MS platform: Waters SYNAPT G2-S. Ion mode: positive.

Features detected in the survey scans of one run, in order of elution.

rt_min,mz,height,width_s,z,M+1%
0.41,129.139,2.2e3,3,-,-
0.46,189.047,7.7e3,3,-,-
0.46,143.042,6.4e3,3,-,-
0.46,156.965,3.0e3,3,-,-
0.46,172.978,9.3e2,3,-,-
0.48,273.145,4.6e3,3,-,-
0.49,189.160,3.8e3,3,-,-
0.55,225.124,7.4e3,5,-,-
0.55,705.184,7.0e3,4,1,29
0.55,160.097,4.1e3,4,-,-
0.55,689.211,2.2e3,6,-,-
0.55,157.061,1.5e3,4,-,-
0.55,251.114,1.5e3,5,-,-
0.57,171.077,7.3e3,4,-,-
0.57,527.158,6.2e3,5,1,19
0.57,110.072,5.6e3,4,-,-
0.57,152.082,4.5e3,4,-,-
0.57,129.103,3.8e3,4,-,-
0.57,248.113,2.9e3,4,-,-
0.57,125.071,2.9e3,5,-,-
0.57,102.055,2.9e3,4,-,-
0.57,180.077,2.3e3,4,-,-
0.57,277.091,1.6e3,5,-,-
0.57,300.060,1.3e3,4,-,-
0.57,351.068,1.1e3,6,-,-
0.57,260.055,6.0e2,9,-,-
0.57,260.125,4.4e2,7,-,-
0.59,187.108,4.8e3,5,-,-
0.59,245.113,3.7e3,5,-,-
0.59,239.139,3.6e3,3,-,-
0.59,351.175,3.1e3,3,-,-
0.59,260.113,2.7e3,3,-,-
0.59,333.164,2.7e3,4,-,-
0.59,156.077,2.5e3,5,-,-
0.59,176.128,1.8e3,4,-,-
0.59,247.130,1.6e3,9,-,-
0.59,228.098,1.6e3,4,-,-
0.59,258.145,1.6e3,3,-,-
0.59,255.135,1.5e3,5,-,-
0.59,318.129,1.5e3,3,-,-
0.59,112.076,1.2e3,5,-,-
0.59,147.113,1.2e3,5,-,-
0.59,278.123,1.1e3,3,-,-
0.59,227.065,1.0e3,9,-,-
0.59,206.103,8.3e2,6,-,-
0.59,303.165,7.3e2,5,-,-
0.59,159.077,7.2e2,6,-,-
0.59,233.114,6.3e2,6,-,-
0.59,317.099,5.5e2,7,-,-
0.59,250.936,5.0e2,5,-,-
0.59,325.114,4.8e2,9,-,-
0.61,166.098,7.2e3,4,-,-
0.61,128.107,5.9e3,4,-,-
0.61,231.171,5.7e3,3,1,19
0.61,186.022,5.0e3,7,-,-
0.61,194.092,5.0e3,4,-,-
0.61,250.038,4.5e3,7,-,-
0.61,291.155,3.3e3,4,-,-
0.61,168.066,3.3e3,4,-,-
0.61,216.098,2.4e3,4,-,-
0.61,269.114,2.1e3,4,-,-
0.61,184.061,1.8e3,6,-,-
0.61,204.033,1.6e3,8,-,-
0.61,211.108,1.6e3,6,-,-
0.61,242.102,1.4e3,4,-,-
0.61,199.108,1.4e3,4,-,-
0.61,109.076,1.0e3,7,-,-
0.61,288.120,9.8e2,3,-,-
0.61,363.069,9.7e2,7,-,-
0.61,192.032,9.2e2,5,-,-
0.61,276.120,8.9e2,9,-,-
0.61,158.027,8.2e2,4,-,-
0.61,867.235,6.5e2,6,-,-
0.61,201.124,5.4e2,11,-,-
0.63,268.946,6.4e3,7,-,-
0.63,172.061,5.5e3,3,-,-
0.63,252.972,4.7e3,5,-,-
0.63,217.155,4.3e3,5,-,-
0.63,261.144,3.4e3,3,-,-
0.63,130.123,3.1e3,4,-,-
0.63,313.052,2.6e3,5,-,-
0.63,101.060,2.6e3,6,-,-
0.63,183.113,2.4e3,5,-,-
0.63,236.998,1.4e3,3,-,-
0.63,444.986,1.3e3,4,-,-
0.63,290.928,1.1e3,6,-,-
0.63,270.944,1.0e3,4,-,-
0.63,200.129,9.0e2,8,-,-
0.63,172.108,8.8e2,6,-,-
0.64,423.014,7.4e3,4,-,-
0.64,136.062,5.2e3,3,-,-
0.64,152.057,5.2e3,3,-,-
0.64,165.102,3.1e3,4,-,-
0.64,615.036,3.1e3,4,-,-
0.64,364.064,2.5e3,4,-,-
0.64,138.092,2.5e3,4,-,-
0.64,273.156,2.0e3,8,-,-
0.64,389.019,1.8e3,4,-,-
0.64,139.097,1.7e3,6,-,-
0.64,426.062,1.6e3,3,-,-
0.64,111.008,1.4e3,6,-,-
0.66,167.093,7.8e3,3,-,-
0.66,341.047,5.3e3,6,-,-
0.66,248.113,4.5e3,3,-,-
0.66,391.026,4.0e3,4,-,-
0.66,393.982,3.3e3,4,-,-
0.66,258.097,3.2e3,7,-,-
0.66,195.076,2.9e3,4,-,-
0.66,214.071,2.5e3,5,-,-
0.66,127.087,1.5e3,11,-,-
0.66,286.092,1.5e3,6,-,-
0.66,276.108,1.4e3,10,-,-
0.66,375.053,1.3e3,6,-,-
0.66,146.027,8.2e2,9,-,-
0.66,301.041,7.7e2,5,-,-
0.66,134.045,5.1e2,4,-,-
0.68,429.079,5.8e3,4,1,14
0.68,409.074,3.7e3,10,-,-
0.68,154.098,3.4e3,7,-,-
0.68,253.080,2.4e3,4,-,-
0.68,269.054,2.2e3,4,-,-
0.68,160.061,2.1e3,5,-,-
0.68,413.105,2.0e3,5,-,-
0.68,314.084,2.0e3,4,-,-
0.68,287.136,1.5e3,11,-,-
0.68,513.122,1.4e3,5,-,-
0.68,395.094,1.3e3,6,-,-
0.68,241.082,9.5e2,12,-,-
0.69,155.046,7.1e3,4,-,-
0.69,179.046,6.8e3,3,-,-
0.69,104.071,6.8e3,3,-,-
0.69,157.097,5.3e3,4,-,-
0.69,185.092,4.7e3,5,-,-
0.69,189.124,3.6e3,4,-,-
0.69,175.119,2.5e3,5,-,-
0.69,305.135,2.4e3,3,-,-
0.69,196.110,2.3e3,4,-,-
0.69,111.056,2.0e3,3,-,-
0.69,156.077,1.9e3,4,-,-
0.69,339.087,1.3e3,4,-,-
0.69,289.139,1.2e3,5,-,-
0.69,148.040,1.1e3,4,-,-
0.69,241.031,1.1e3,10,-,-
0.69,181.061,1.0e3,4,-,-
0.69,178.087,9.9e2,13,-,-
0.69,224.139,9.0e2,5,-,-
0.71,142.086,7.8e3,3,-,-
0.71,331.161,7.5e3,3,-,-
0.71,168.066,7.1e3,3,-,-
0.71,351.158,6.7e3,3,-,-
0.71,302.086,5.7e3,4,-,-
0.71,121.040,5.5e3,6,-,-
0.71,145.050,5.5e3,5,-,-
0.71,172.097,5.4e3,4,-,-
0.71,203.139,4.6e3,5,-,-
0.71,154.087,3.7e3,4,-,-
0.71,154.061,3.6e3,5,-,-
0.71,152.071,3.3e3,4,-,-
0.71,137.046,3.2e3,3,-,-
0.71,154.050,3.1e3,4,-,-
0.71,223.107,2.8e3,4,-,-
0.71,216.123,2.7e3,4,-,-
0.71,156.102,2.7e3,5,-,-
0.71,106.029,2.3e3,6,-,-
0.71,210.087,2.2e3,3,-,-
0.71,291.105,2.2e3,4,-,-
0.71,137.060,2.1e3,9,-,-
0.71,375.151,1.9e3,7,-,-
0.71,242.114,1.8e3,13,-,-
0.71,126.092,1.6e3,5,-,-
0.71,247.075,1.6e3,5,-,-
0.71,136.087,1.6e3,4,-,-
0.71,112.087,1.6e3,5,-,-
0.71,239.102,1.2e3,5,-,-
0.71,108.045,1.2e3,7,-,-
0.71,302.134,1.2e3,12,-,-
0.71,246.134,1.2e3,8,-,-
0.71,300.119,1.0e3,11,-,-
0.71,288.108,1.0e3,8,-,-
0.71,134.061,8.0e2,10,-,-
0.71,275.131,7.7e2,7,-,-
0.71,183.075,7.0e2,10,-,-
0.71,317.171,6.0e2,9,-,-
0.71,428.080,4.7e2,9,-,-
0.73,149.046,7.5e3,5,-,-
0.73,138.055,6.9e3,5,-,-
0.73,155.082,5.8e3,7,-,-
0.73,364.063,5.5e3,5,-,-
0.73,141.066,4.4e3,4,-,-
0.73,424.181,3.4e3,4,-,-
0.73,200.092,3.1e3,4,-,-
0.73,244.118,3.0e3,4,-,-
0.73,186.112,2.6e3,5,-,-
0.73,215.139,2.6e3,7,-,-
0.73,140.107,2.6e3,6,-,-
0.73,408.052,2.3e3,10,-,-
0.73,319.160,2.3e3,7,-,-
0.73,124.040,2.2e3,4,-,-
0.73,243.098,2.0e3,5,-,-
0.73,393.100,1.9e3,10,-,-
0.73,272.112,1.8e3,9,-,-
0.73,365.142,1.8e3,7,-,-
0.73,267.098,1.5e3,3,-,-
0.73,280.138,1.5e3,4,-,-
0.73,442.192,1.4e3,4,-,-
0.73,297.084,1.3e3,4,-,-
0.73,209.092,9.3e2,4,-,-
0.73,203.102,7.0e2,12,-,-
0.73,251.069,6.3e2,6,-,-
0.75,122.024,7.9e3,4,-,-
0.75,112.040,7.5e3,4,-,-
0.75,290.123,7.0e3,7,1,19
0.75,144.066,5.5e3,4,-,-
0.75,289.055,3.5e3,5,-,-
0.75,140.034,3.5e3,4,-,-
0.75,264.054,3.4e3,3,-,-
0.75,314.036,3.3e3,4,-,-
0.75,208.064,3.1e3,6,-,-
0.75,227.103,3.1e3,13,-,-
0.75,144.113,2.9e3,6,-,-
0.75,188.092,2.5e3,5,-,-
0.75,146.081,2.3e3,4,-,-
0.75,226.069,1.8e3,5,-,-
0.75,409.019,1.6e3,9,-,-
0.75,348.130,1.3e3,5,-,-
0.75,292.138,1.0e3,9,-,-
0.75,187.072,9.6e2,11,-,-
0.75,148.076,8.3e2,10,-,-
0.75,151.039,8.2e2,4,-,-
0.75,359.192,6.2e2,8,-,-
0.75,254.103,6.2e2,10,-,-
0.75,318.081,5.5e2,7,-,-
0.76,152.035,7.6e3,4,-,-
0.76,330.060,7.1e3,4,-,-
0.76,367.075,5.9e3,4,-,-
0.76,162.058,3.8e3,4,-,-
0.76,179.118,3.4e3,6,-,-
0.76,124.076,3.3e3,4,-,-
0.76,110.060,2.4e3,4,-,-
0.76,102.055,2.2e3,9,-,-
0.76,533.220,2.1e3,4,-,-
0.76,246.108,1.9e3,5,-,-
0.76,241.130,1.5e3,11,-,-
0.76,162.077,1.2e3,4,-,-
0.76,346.115,9.8e2,6,-,-
0.76,244.130,9.0e2,16,-,-
0.76,139.003,6.3e2,6,-,-
0.76,359.155,6.3e2,11,-,-
0.76,115.059,5.5e2,5,-,-
0.76,158.913,5.3e2,9,-,-
0.76,272.125,4.5e2,4,-,-
0.78,311.037,6.5e3,4,-,-
0.78,126.055,5.6e3,12,-,-
0.78,469.106,5.5e3,3,-,-
0.78,127.061,3.6e3,4,-,-
0.78,172.061,2.1e3,6,-,-
0.78,143.118,1.8e3,6,-,-
0.78,162.022,1.5e3,6,-,-
0.78,135.006,1.4e3,4,-,-
0.78,232.118,8.8e2,12,-,-
0.78,231.117,5.6e2,9,-,-
0.78,258.112,5.2e2,10,-,-
0.80,276.090,6.8e3,5,1,20
0.80,517.095,5.8e3,5,-,-
0.80,327.011,5.4e3,6,-,-
0.80,201.087,5.3e3,5,-,-
0.80,113.071,5.0e3,5,-,-
0.80,312.111,4.3e3,5,-,-
0.80,210.113,4.3e3,5,-,-
0.80,115.087,4.0e3,5,-,-
0.80,501.121,3.8e3,6,-,-
0.80,316.103,2.7e3,5,-,-
0.80,224.092,2.6e3,6,-,-
0.80,182.048,2.3e3,5,-,-
0.80,180.102,2.2e3,10,-,-
0.80,334.113,2.2e3,4,-,-
0.80,220.129,1.9e3,5,-,-
0.80,157.097,1.3e3,11,-,-
0.80,140.119,1.1e3,5,-,-
0.80,246.043,8.7e2,9,-,-
0.80,147.077,7.8e2,5,-,-
0.80,303.119,7.2e2,8,-,-
0.80,224.058,6.5e2,15,-,-
0.80,274.127,6.5e2,6,-,-
0.80,167.118,6.0e2,8,-,-
0.81,152.057,5.4e3,7,-,-
0.81,227.092,5.2e3,5,-,-
0.81,459.089,4.7e3,5,-,-
0.81,370.074,4.2e3,5,-,-
0.81,158.129,4.0e3,6,-,-
0.81,443.115,3.5e3,5,-,-
0.81,262.093,3.0e3,4,-,-
0.81,171.113,3.0e3,4,-,-
0.81,430.198,2.5e3,5,-,-
0.81,240.134,2.4e3,6,-,-
0.81,245.113,2.1e3,7,-,-
0.81,203.048,1.8e3,6,-,-
0.81,177.055,1.3e3,5,-,-
0.81,209.082,1.3e3,6,-,-
0.81,199.022,1.3e3,7,-,-
0.81,248.076,9.4e2,7,-,-
0.81,216.087,9.0e2,6,-,-
0.81,136.039,8.7e2,11,-,-
0.81,298.055,7.7e2,15,-,-
0.81,197.081,7.4e2,5,-,-
0.81,115.039,7.0e2,5,-,-
0.81,387.199,6.6e2,6,-,-
0.81,206.048,5.3e2,13,-,-
0.81,163.060,5.0e2,7,-,-
0.84,261.095,7.2e3,4,-,-
0.84,474.164,6.8e3,4,-,-
0.84,184.108,6.4e3,8,-,-
0.84,261.145,6.1e3,6,-,-
0.84,230.113,5.7e3,8,-,-
0.84,184.060,5.3e3,6,-,-
0.84,166.050,4.7e3,5,-,-
0.84,243.098,4.3e3,6,-,-
0.84,217.119,3.1e3,6,-,-
0.84,313.139,2.7e3,7,-,-
0.84,275.160,2.3e3,5,-,-
0.84,273.144,2.2e3,5,-,-
0.84,295.129,2.2e3,4,-,-
0.84,186.022,2.2e3,6,-,-
0.84,250.038,2.1e3,7,-,-
0.84,168.077,2.0e3,8,-,-
0.84,204.087,1.7e3,7,-,-
0.84,288.119,1.7e3,11,-,-
0.84,253.082,1.6e3,6,-,-
0.84,189.123,1.6e3,5,-,-
0.84,238.072,1.4e3,12,-,-
0.84,199.108,1.3e3,8,-,-
0.84,212.092,1.2e3,13,-,-
0.84,159.030,8.5e2,9,-,-
0.86,167.071,7.5e3,5,-,-
0.86,314.123,6.6e3,7,1,28
0.86,200.038,6.3e3,5,-,-
0.86,399.068,5.8e3,5,1,16
0.86,180.051,5.8e3,4,-,-
0.86,383.094,5.3e3,3,-,-
0.86,210.037,5.2e3,3,-,-
0.86,256.082,5.2e3,6,-,-
0.86,218.048,4.9e3,5,-,-
0.86,213.124,4.2e3,13,-,-
0.86,326.124,3.8e3,4,1,23
0.86,198.088,1.9e3,8,-,-
0.86,220.062,1.4e3,9,-,-
0.86,253.118,1.1e3,5,-,-
0.86,188.056,1.1e3,4,-,-
0.86,243.145,1.1e3,5,-,-
0.86,180.114,9.9e2,4,-,-
0.86,149.060,9.0e2,5,-,-
0.86,198.113,8.7e2,9,-,-
0.86,275.124,8.5e2,8,-,-
0.86,107.049,7.1e2,7,-,-
0.88,119.050,7.8e3,6,-,-
0.88,123.045,7.8e3,4,-,-
0.88,164.057,7.2e3,6,-,-
0.88,147.045,5.6e3,4,-,-
0.88,233.113,3.8e3,9,-,-
0.88,220.083,3.3e3,4,1,10
0.88,332.097,2.5e3,6,-,-
0.88,100.076,2.3e3,6,-,-
0.88,227.139,1.9e3,7,-,-
0.88,354.080,1.7e3,5,-,-
0.88,370.052,1.5e3,3,-,-
0.88,306.155,1.4e3,6,-,-
0.88,255.097,1.1e3,13,-,-
0.88,366.140,1.0e3,4,-,-
0.88,194.067,9.4e2,5,-,-
0.88,152.080,8.2e2,7,-,-
0.88,374.146,7.3e2,4,-,-
0.88,244.093,6.3e2,5,-,-
0.88,202.071,6.1e2,8,-,-
0.88,240.089,6.0e2,8,-,-
0.88,245.116,4.8e2,7,-,-
0.89,231.084,6.8e3,5,-,-
0.89,289.140,6.4e3,4,-,-
0.89,182.093,2.4e3,3,-,-
0.89,143.082,2.1e3,5,-,-
0.89,152.035,2.1e3,3,-,-
0.89,197.092,2.1e3,5,-,-
0.89,347.155,2.0e3,4,-,-
0.89,156.981,1.8e3,4,-,-
0.89,162.022,1.3e3,4,-,-
0.89,226.107,1.3e3,5,-,-
0.89,300.108,1.2e3,8,-,-
0.89,178.050,1.1e3,4,-,-
0.89,154.098,1.0e3,6,-,-
0.89,277.085,7.7e2,6,-,-
0.89,118.087,6.2e2,6,-,-
0.91,177.103,5.8e3,6,-,-
0.91,119.017,3.4e3,4,-,-
0.91,398.068,3.3e3,6,-,-
0.91,191.038,3.1e3,4,-,-
0.91,329.146,2.9e3,6,-,-
0.91,143.034,2.3e3,4,-,-
0.91,176.092,2.3e3,6,-,-
0.91,134.081,2.2e3,6,-,-
0.91,212.103,2.0e3,5,-,-
0.91,338.088,2.0e3,3,-,-
